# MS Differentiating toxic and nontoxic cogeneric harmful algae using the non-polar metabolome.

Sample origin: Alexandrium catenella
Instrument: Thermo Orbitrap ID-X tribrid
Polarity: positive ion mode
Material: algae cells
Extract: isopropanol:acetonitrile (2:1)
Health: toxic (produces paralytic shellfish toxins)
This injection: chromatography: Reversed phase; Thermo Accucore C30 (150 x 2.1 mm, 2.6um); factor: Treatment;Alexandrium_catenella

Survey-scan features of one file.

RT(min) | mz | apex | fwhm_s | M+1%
2.45 | 643.397 | 5.4e5 | 3 | -
2.46 | 642.515 | 4.0e6 | 3 | 33
2.46 | 774.552 | 9.8e5 | 4 | 46
2.46 | 608.473 | 9.4e5 | 3 | 26
2.46 | 392.373 | 8.7e5 | 3 | -
2.46 | 915.575 | 5.8e5 | 3 | -
2.47 | 800.567 | 4.6e6 | 3 | 58
2.47 | 926.635 | 1.4e6 | 4 | 66
2.47 | 603.444 | 4.8e5 | 2 | -
2.48 | 598.489 | 4.5e6 | 3 | 33
2.48 | 696.526 | 8.6e5 | 6 | -
2.48 | 798.479 | 5.8e5 | 4 | 49
2.49 | 930.426 | 4.9e6 | 3 | 60
2.49 | 904.593 | 4.3e6 | 10 | 62
2.49 | 972.473 | 3.2e6 | 3 | 73
2.49 | 664.478 | 2.1e6 | 4 | 44
2.49 | 986.488 | 1.9e6 | 4 | 65
2.49 | 885.368 | 1.8e6 | 3 | 45
2.49 | 878.614 | 1.4e6 | 3 | 45
2.49 | 906.645 | 1.2e6 | 3 | 76
2.49 | 409.452 | 7.1e5 | 3 | 28
2.49 | 688.494 | 6.5e5 | 4 | 58
2.49 | 907.350 | 6.2e5 | 3 | -
2.49 | 866.578 | 6.0e5 | 3 | 66
2.49 | 800.495 | 5.9e5 | 4 | -
2.49 | 742.526 | 5.7e5 | 3 | 34
2.49 | 564.447 | 5.5e5 | 3 | -
2.49 | 554.463 | 4.9e6 | 3 | 35
2.49 | 883.570 | 1.1e6 | 4 | 57
2.49 | 806.569 | 1.1e6 | 8 | -
2.50 | 764.487 | 6.9e5 | 3 | 39
2.51 | 652.500 | 1.0e6 | 3 | 32
2.51 | 566.463 | 6.5e5 | 3 | 25
2.51 | 487.447 | 4.9e5 | 3 | 39
2.51 | 770.557 | 4.8e5 | 3 | 34
2.52 | 431.384 | 4.2e6 | 8 | 24
2.52 | 868.570 | 1.9e6 | 4 | 57
2.52 | 756.541 | 1.5e6 | 3 | 42
2.52 | 844.594 | 1.0e6 | 7 | 56
2.52 | 863.607 | 8.8e5 | 17 | -
2.52 | 473.431 | 8.4e5 | 8 | 34
2.52 | 515.392 | 7.3e5 | 3 | -
2.52 | 784.476 | 6.5e5 | 3 | 54
2.52 | 429.405 | 6.3e5 | 8 | -
2.52 | 538.468 | 5.7e5 | 3 | 31
2.52 | 244.191 | 5.5e5 | 4 | -
2.52 | 430.364 | 4.9e5 | 4 | -
2.52 | 700.536 | 4.8e5 | 3 | 40
2.53 | 780.541 | 2.6e6 | 3 | 59
2.53 | 860.625 | 6.3e5 | 4 | 55
2.54 | 852.620 | 3.3e6 | 3 | 59
2.54 | 742.583 | 1.2e6 | 3 | 44
2.54 | 819.523 | 8.5e5 | 4 | 45
2.54 | 814.568 | 7.0e5 | 4 | 52
2.54 | 728.510 | 4.8e5 | 5 | 46
2.55 | 466.410 | 5.0e6 | 3 | 31
2.55 | 471.366 | 1.1e6 | 4 | 25
2.55 | 494.442 | 8.5e5 | 3 | 25
2.55 | 449.384 | 5.2e5 | 3 | -
2.55 | 716.510 | 5.1e5 | 3 | 38
2.56 | 836.544 | 9.2e5 | 6 | 53
2.56 | 522.436 | 9.1e5 | 3 | 31
2.56 | 608.473 | 7.9e5 | 3 | 45
2.56 | 714.446 | 4.8e5 | 3 | 38
2.56 | 968.682 | 4.7e5 | 13 | -
2.57 | 422.384 | 3.1e6 | 3 | 23
2.57 | 830.578 | 2.3e6 | 4 | 56
2.57 | 312.326 | 1.5e6 | 4 | 22
2.57 | 450.415 | 8.3e5 | 3 | -
2.58 | 926.636 | 1.7e6 | 4 | 74
2.58 | 427.339 | 1.4e6 | 3 | 21
2.58 | 405.357 | 1.1e6 | 3 | 26
2.58 | 802.477 | 9.8e5 | 3 | 44
2.58 | 850.604 | 6.5e5 | 4 | -
2.59 | 1875.573 | 7.5e5 | 2 | -
2.59 | 865.587 | 6.4e5 | 6 | 27
2.60 | 1875.071 | 5.1e6 | 3 | 113
2.60 | 728.567 | 4.3e6 | 3 | 41
2.60 | 974.584 | 3.8e6 | 3 | 48
2.60 | 830.563 | 2.8e6 | 3 | 48
2.60 | 848.589 | 2.4e6 | 4 | -
2.60 | 813.536 | 1.3e6 | 3 | 53
2.60 | 972.549 | 1.1e6 | 4 | 37
2.60 | 1880.026 | 9.6e5 | 3 | 96
2.60 | 835.518 | 8.2e5 | 2 | 69
2.60 | 605.420 | 7.5e5 | 3 | 39
2.60 | 1016.631 | 6.7e5 | 3 | 64
2.60 | 1030.647 | 5.0e5 | 4 | 62
2.60 | 656.531 | 5.0e5 | 3 | 43
2.61 | 766.526 | 4.6e6 | 3 | 53
2.61 | 361.331 | 1.2e6 | 3 | 24
2.61 | 546.436 | 1.1e6 | 3 | 33
2.61 | 847.576 | 8.0e5 | 5 | -
2.61 | 828.547 | 7.6e5 | 3 | -
2.61 | 776.568 | 7.6e5 | 6 | 49
2.61 | 740.567 | 5.6e5 | 4 | 40
2.61 | 807.523 | 5.1e5 | 3 | -
2.61 | 880.651 | 4.7e5 | 3 | 49
2.61 | 806.557 | 2.3e6 | 3 | 51
2.61 | 378.358 | 1.8e6 | 3 | 32
2.61 | 762.552 | 1.5e6 | 4 | 54
2.61 | 856.578 | 1.2e6 | 5 | 41
2.61 | 756.562 | 9.5e5 | 4 | 52
2.61 | 802.547 | 8.1e5 | 3 | -
2.61 | 749.797 | 6.4e5 | 3 | 37
2.62 | 436.342 | 2.3e6 | 3 | 24
2.62 | 386.411 | 8.5e5 | 2 | -
2.62 | 406.389 | 6.5e5 | 3 | -
2.62 | 383.313 | 5.4e5 | 3 | -
2.63 | 442.473 | 4.7e6 | 2 | 31
2.63 | 826.604 | 4.6e6 | 4 | 51
2.63 | 843.558 | 2.1e6 | 4 | 50
2.63 | 455.334 | 1.5e6 | 3 | 23
2.63 | 478.410 | 1.3e6 | 2 | 23
2.63 | 385.390 | 1.2e6 | 3 | 26
2.63 | 413.266 | 1.1e6 | 3 | -
2.63 | 643.436 | 7.9e5 | 3 | 43
2.63 | 414.442 | 7.1e5 | 2 | -
2.63 | 492.405 | 6.4e5 | 3 | -
2.63 | 612.505 | 6.3e5 | 3 | -
2.63 | 737.568 | 5.2e5 | 4 | -
2.64 | 363.335 | 2.7e6 | 3 | 23
2.64 | 806.534 | 1.9e6 | 3 | 54
2.64 | 703.680 | 1.9e6 | 3 | 44
2.64 | 704.510 | 1.3e6 | 3 | 42
2.64 | 753.612 | 1.0e6 | 3 | 46
2.64 | 702.214 | 8.5e5 | 3 | 42
2.64 | 936.569 | 6.7e5 | 3 | 62
2.64 | 342.350 | 6.7e5 | 3 | 36
2.64 | 744.541 | 6.5e5 | 3 | -
2.64 | 1044.026 | 6.1e5 | 3 | 62
2.64 | 659.482 | 5.5e5 | 3 | 67
2.64 | 568.478 | 4.9e5 | 6 | -
2.65 | 854.635 | 2.3e6 | 3 | 71
2.65 | 744.599 | 6.5e5 | 3 | 37
2.66 | 822.529 | 1.5e6 | 9 | 50
2.66 | 607.436 | 1.4e6 | 3 | -
2.66 | 848.589 | 9.2e5 | 3 | -
2.66 | 878.672 | 9.2e5 | 4 | 74
2.66 | 1018.646 | 9.2e5 | 4 | 51
2.66 | 860.625 | 8.7e5 | 4 | 83
2.66 | 1885.061 | 8.2e5 | 4 | 55
2.66 | 1803.574 | 6.7e5 | 3 | -
2.66 | 333.242 | 6.1e5 | 4 | -
2.66 | 734.521 | 6.0e5 | 4 | 47
2.66 | 816.563 | 4.8e5 | 4 | -
2.67 | 970.698 | 1.1e6 | 4 | 55
2.67 | 1032.662 | 7.2e5 | 3 | 67
2.67 | 1803.072 | 6.9e5 | 3 | -
2.68 | 726.552 | 3.8e6 | 3 | 52
2.68 | 976.599 | 3.4e6 | 4 | 61
2.68 | 1709.012 | 1.8e6 | 3 | 97
2.68 | 728.510 | 1.6e6 | 4 | 59
2.68 | 868.570 | 9.2e5 | 4 | 74
2.68 | 875.584 | 7.8e5 | 3 | 46
2.68 | 862.641 | 6.8e5 | 4 | -
2.69 | 368.425 | 3.4e6 | 4 | 26
2.69 | 974.564 | 8.4e5 | 5 | 49
2.69 | 922.560 | 7.8e5 | 6 | -
2.69 | 955.670 | 7.2e5 | 14 | -
2.69 | 1884.058 | 7.2e5 | 5 | -
2.69 | 863.644 | 7.0e5 | 3 | -
2.69 | 718.547 | 6.7e5 | 3 | 35
2.69 | 769.489 | 4.9e5 | 3 | -
2.69 | 880.540 | 4.8e5 | 4 | -
2.70 | 770.557 | 1.3e6 | 3 | 53
2.70 | 808.573 | 9.8e5 | 3 | 46
2.70 | 515.394 | 9.4e5 | 3 | 37
2.70 | 902.509 | 9.4e5 | 3 | 68
2.70 | 532.421 | 8.8e5 | 3 | 41
2.70 | 524.452 | 7.6e5 | 3 | -
2.70 | 902.614 | 7.4e5 | 4 | -
2.70 | 537.376 | 6.7e5 | 3 | -
2.70 | 900.599 | 6.5e5 | 6 | -
2.70 | 901.602 | 6.4e5 | 4 | -
2.70 | 654.494 | 4.8e5 | 6 | -
2.71 | 748.536 | 4.5e6 | 3 | 47
2.71 | 628.478 | 3.5e6 | 4 | 38
2.71 | 656.510 | 1.6e6 | 3 | 45
2.71 | 633.434 | 1.2e6 | 4 | -
2.71 | 698.557 | 1.1e6 | 3 | 44
2.71 | 712.573 | 8.9e5 | 3 | 42
2.71 | 593.442 | 7.2e5 | 3 | -
2.71 | 582.407 | 6.3e5 | 5 | -
2.71 | 612.484 | 6.0e5 | 4 | -
2.71 | 724.557 | 6.0e5 | 4 | 60
2.71 | 783.433 | 4.8e5 | 4 | -
2.71 | 896.646 | 4.8e5 | 7 | 78
2.72 | 416.373 | 4.7e6 | 3 | 27
2.72 | 436.342 | 4.2e6 | 3 | 23
2.72 | 730.583 | 3.0e6 | 4 | 40
2.72 | 800.567 | 2.0e6 | 3 | 45
2.72 | 978.666 | 1.5e6 | 3 | 42
2.72 | 478.389 | 1.5e6 | 4 | 49
2.72 | 492.405 | 1.2e6 | 3 | 25
2.72 | 565.404 | 7.3e5 | 6 | 36
2.72 | 259.190 | 5.3e5 | 6 | -
2.72 | 864.599 | 5.1e5 | 3 | -
2.72 | 485.381 | 4.7e5 | 3 | -
2.72 | 480.426 | 4.7e5 | 3 | 40
2.72 | 413.266 | 2.6e6 | 4 | 31
2.72 | 393.298 | 2.2e6 | 4 | 30
2.72 | 434.384 | 9.3e5 | 3 | 29
2.72 | 458.420 | 9.0e5 | 4 | 24
2.73 | 864.656 | 3.2e6 | 5 | 56
2.73 | 730.526 | 1.5e6 | 3 | 46
2.73 | 625.425 | 1.2e6 | 10 | 37
2.73 | 388.342 | 1.0e6 | 10 | 28
2.73 | 279.159 | 7.1e5 | 8 | -
2.73 | 888.656 | 6.4e5 | 4 | 72
2.73 | 634.437 | 5.7e5 | 4 | -
2.74 | 765.603 | 5.2e6 | 2 | 54
2.74 | 792.518 | 3.8e6 | 3 | 50
2.74 | 746.596 | 2.8e6 | 2 | -
2.74 | 621.311 | 2.6e6 | 3 | 32
2.74 | 714.552 | 2.6e6 | 3 | 48
2.74 | 708.416 | 2.6e6 | 3 | 42
2.74 | 643.293 | 2.1e6 | 2 | 37
2.74 | 722.431 | 2.1e6 | 3 | 41
2.74 | 666.369 | 2.0e6 | 3 | 39
2.74 | 739.606 | 1.9e6 | 2 | -
2.74 | 741.640 | 1.8e6 | 2 | -
2.74 | 702.552 | 1.6e6 | 3 | 53
2.74 | 402.339 | 1.3e6 | 2 | -
2.74 | 759.651 | 1.3e6 | 2 | -
2.74 | 764.606 | 1.2e6 | 3 | -
2.74 | 954.667 | 1.0e6 | 15 | -
2.74 | 359.316 | 8.5e5 | 3 | -
2.74 | 376.342 | 7.8e5 | 2 | -
2.74 | 874.641 | 6.9e5 | 3 | -
2.74 | 647.450 | 6.1e5 | 2 | -
2.74 | 768.578 | 4.8e5 | 2 | -
2.75 | 396.347 | 2.1e6 | 3 | 23
2.75 | 578.445 | 2.1e6 | 3 | 33
2.75 | 772.500 | 1.7e6 | 3 | 40
2.75 | 764.568 | 7.9e5 | 7 | -
2.75 | 758.578 | 7.8e5 | 3 | 45
2.75 | 904.524 | 7.0e5 | 5 | 53
2.75 | 984.677 | 6.2e5 | 8 | -
2.75 | 680.531 | 5.6e5 | 4 | -
2.75 | 341.305 | 5.6e5 | 2 | -
2.75 | 1715.034 | 5.0e5 | 2 | -
2.75 | 642.494 | 4.9e5 | 6 | -
2.76 | 1150.795 | 1.5e6 | 2 | 60
2.76 | 850.604 | 1.4e6 | 5 | 64
2.76 | 758.556 | 6.4e5 | 4 | -
2.76 | 739.583 | 5.6e5 | 2 | -
2.76 | 835.603 | 5.4e5 | 5 | -
2.78 | 1741.049 | 4.7e6 | 3 | 113
2.78 | 767.473 | 3.1e6 | 4 | 44
2.78 | 850.560 | 2.3e6 | 4 | 50
2.78 | 810.515 | 7.1e5 | 3 | -
2.79 | 811.511 | 2.7e6 | 4 | 33
2.79 | 854.578 | 2.7e6 | 4 | 42
2.79 | 868.593 | 1.9e6 | 4 | 67
2.79 | 173.449 | 1.3e6 | 5 | -
2.79 | 749.463 | 1.1e6 | 3 | 50
2.79 | 880.687 | 1.0e6 | 4 | -
2.79 | 587.410 | 5.9e5 | 3 | -
2.80 | 810.496 | 1.5e6 | 5 | 49
2.80 | 1520.944 | 1.4e6 | 4 | 111
2.80 | 848.625 | 1.3e6 | 4 | 43
2.80 | 173.448 | 1.0e6 | 9 | -
2.80 | 979.539 | 9.8e5 | 5 | -
2.80 | 886.583 | 7.8e5 | 7 | 84
2.80 | 515.394 | 6.6e5 | 4 | -
2.80 | 790.582 | 6.6e5 | 3 | 59
2.80 | 805.429 | 6.2e5 | 6 | 57
2.80 | 825.526 | 5.7e5 | 3 | -
2.80 | 830.542 | 4.8e5 | 4 | -
2.80 | 622.447 | 4.8e5 | 4 | -
2.80 | 643.497 | 4.7e5 | 4 | -
2.81 | 956.682 | 4.6e6 | 4 | 59
2.81 | 728.567 | 3.1e6 | 4 | 49
2.81 | 756.541 | 2.9e6 | 3 | 45
2.81 | 834.600 | 2.8e6 | 6 | -
2.81 | 794.556 | 2.7e6 | 3 | 53
2.81 | 842.599 | 1.3e6 | 3 | 45
2.81 | 807.561 | 8.3e5 | 4 | 56
2.81 | 854.508 | 8.2e5 | 3 | -
2.81 | 806.557 | 7.6e5 | 4 | -
2.81 | 936.655 | 6.2e5 | 5 | -
2.82 | 786.551 | 2.5e6 | 4 | 43
2.82 | 598.468 | 1.5e6 | 5 | 37
2.82 | 894.667 | 1.5e6 | 4 | 52
2.82 | 1418.923 | 7.1e5 | 3 | 59
2.82 | 847.555 | 5.4e5 | 2 | 57
2.82 | 881.691 | 5.2e5 | 4 | -
2.83 | 436.342 | 1.4e6 | 3 | -
2.83 | 950.584 | 1.3e6 | 3 | 47
2.83 | 980.542 | 7.7e5 | 4 | -
2.83 | 360.326 | 6.7e5 | 2 | -
2.83 | 367.336 | 6.2e5 | 2 | -
2.83 | 417.377 | 5.8e5 | 3 | -
2.83 | 636.505 | 5.7e5 | 3 | -
2.83 | 934.640 | 1.4e6 | 3 | 73
2.83 | 864.575 | 1.3e6 | 5 | 60
2.83 | 800.567 | 1.2e6 | 4 | 60
2.83 | 740.567 | 8.0e5 | 4 | -
2.84 | 874.640 | 2.0e6 | 4 | 52
2.84 | 734.557 | 1.8e6 | 3 | 51
2.84 | 550.468 | 6.6e5 | 2 | -
2.84 | 614.499 | 4.7e5 | 5 | -
2.85 | 850.583 | 1.3e6 | 3 | 64
2.85 | 774.516 | 1.1e6 | 3 | 44
2.85 | 940.651 | 1.1e6 | 4 | 73
2.85 | 706.525 | 5.4e5 | 3 | -
2.86 | 868.651 | 3.7e6 | 4 | 65
2.86 | 750.552 | 2.6e6 | 4 | 46
2.86 | 988.664 | 1.9e6 | 4 | 68
2.86 | 635.467 | 1.1e6 | 4 | 45
2.86 | 762.552 | 1.1e6 | 3 | -
2.86 | 1377.969 | 8.3e5 | 4 | 58
2.86 | 588.484 | 8.0e5 | 4 | 45
2.86 | 1002.596 | 7.8e5 | 6 | -
2.86 | 574.468 | 7.8e5 | 4 | -
2.86 | 1046.678 | 7.6e5 | 4 | 72
2.86 | 822.528 | 7.1e5 | 6 | 45
2.86 | 860.625 | 5.7e5 | 3 | -
2.86 | 1761.126 | 5.2e5 | 4 | -
2.87 | 1554.997 | 3.4e6 | 3 | 99
2.87 | 607.436 | 2.9e6 | 4 | 39
2.87 | 1568.053 | 2.5e6 | 4 | 104
2.87 | 856.594 | 9.6e5 | 4 | -
2.87 | 1585.080 | 8.9e5 | 4 | 111
2.87 | 1750.036 | 7.3e5 | 5 | -
2.87 | 609.487 | 6.3e5 | 4 | -
2.87 | 1060.693 | 6.2e5 | 4 | 92
2.87 | 1935.667 | 5.8e5 | 4 | 76
2.87 | 870.609 | 5.7e5 | 5 | -
2.87 | 1760.624 | 5.3e5 | 4 | 97
2.88 | 1745.081 | 5.0e6 | 4 | 108
2.88 | 866.672 | 4.3e6 | 4 | 61
2.88 | 1004.631 | 3.1e6 | 5 | 65
2.88 | 333.242 | 1.8e6 | 4 | 23
2.88 | 340.357 | 1.7e6 | 4 | 21
2.88 | 938.672 | 7.0e5 | 7 | -
2.89 | 744.541 | 2.2e6 | 4 | 51
2.89 | 1559.952 | 1.8e6 | 4 | 105
2.89 | 769.490 | 1.0e6 | 4 | 49
2.89 | 766.583 | 8.2e5 | 4 | 46
2.89 | 732.562 | 7.9e5 | 3 | 34
2.89 | 930.540 | 5.4e5 | 3 | -
2.89 | 763.555 | 5.3e5 | 4 | -
2.90 | 437.483 | 3.0e6 | 4 | 33
2.90 | 850.560 | 1.7e6 | 7 | 59
2.90 | 905.574 | 8.7e5 | 3 | 63
2.90 | 1751.040 | 8.3e5 | 4 | 40
2.90 | 988.599 | 7.4e5 | 3 | 69
2.90 | 898.662 | 7.4e5 | 6 | -
2.90 | 676.492 | 5.3e5 | 6 | -
2.90 | 840.641 | 4.9e5 | 3 | -
2.91 | 824.523 | 3.0e6 | 3 | 43
2.91 | 975.667 | 1.2e6 | 3 | -
2.91 | 776.233 | 7.0e5 | 3 | 46
2.91 | 1941.123 | 6.3e5 | 4 | 58
2.92 | 880.651 | 5.0e6 | 4 | 55
2.92 | 776.568 | 2.3e6 | 3 | 51
2.92 | 1000.599 | 1.5e6 | 4 | 68
2.92 | 830.578 | 1.4e6 | 3 | 50
2.92 | 790.583 | 5.5e5 | 3 | -
2.93 | 826.583 | 5.3e5 | 3 | 68
2.94 | 952.687 | 3.6e6 | 4 | 65
2.94 | 772.572 | 3.0e6 | 3 | 44
2.94 | 952.599 | 1.2e6 | 4 | 49
2.94 | 832.621 | 9.0e5 | 12 | -
2.94 | 936.656 | 8.8e5 | 5 | 46
2.94 | 958.698 | 4.9e5 | 7 | 79
2.95 | 875.636 | 2.4e6 | 3 | 54
2.95 | 896.682 | 1.3e6 | 5 | 53
2.95 | 932.601 | 1.2e6 | 3 | 64
2.95 | 436.342 | 1.0e6 | 6 | 28
2.95 | 937.557 | 8.7e5 | 3 | 50
2.95 | 726.552 | 8.4e5 | 6 | -
2.95 | 810.588 | 5.6e5 | 4 | 52
2.95 | 796.615 | 1.1e6 | 3 | 55
2.95 | 759.661 | 1.0e6 | 6 | 49
2.95 | 506.442 | 8.9e5 | 3 | 27
2.95 | 960.633 | 8.8e5 | 3 | 61
2.95 | 413.421 | 7.7e5 | 5 | 35
2.95 | 416.373 | 6.9e5 | 6 | 29
2.95 | 785.448 | 6.0e5 | 4 | 37
2.96 | 391.366 | 1.7e6 | 3 | 24
2.96 | 871.620 | 1.3e6 | 4 | 56
2.96 | 414.442 | 1.1e6 | 4 | 22
2.96 | 710.578 | 9.3e5 | 3 | 47
2.96 | 442.473 | 8.2e5 | 3 | 21
2.96 | 894.667 | 7.1e5 | 4 | 71
2.96 | 759.743 | 6.3e5 | 2 | 72
2.97 | 846.609 | 1.9e6 | 4 | 60
2.97 | 793.487 | 5.3e5 | 3 | -
2.98 | 788.531 | 1.8e6 | 4 | 49
2.98 | 727.555 | 4.9e5 | 6 | -
2.99 | 720.541 | 2.9e6 | 4 | 50
2.99 | 852.599 | 9.5e5 | 4 | 72
2.99 | 833.460 | 6.6e5 | 3 | 39
3.00 | 1611.984 | 4.9e6 | 3 | 105
3.00 | 1163.881 | 2.3e6 | 3 | 66
3.00 | 706.719 | 1.4e6 | 4 | 48
3.00 | 732.541 | 1.2e6 | 3 | 43
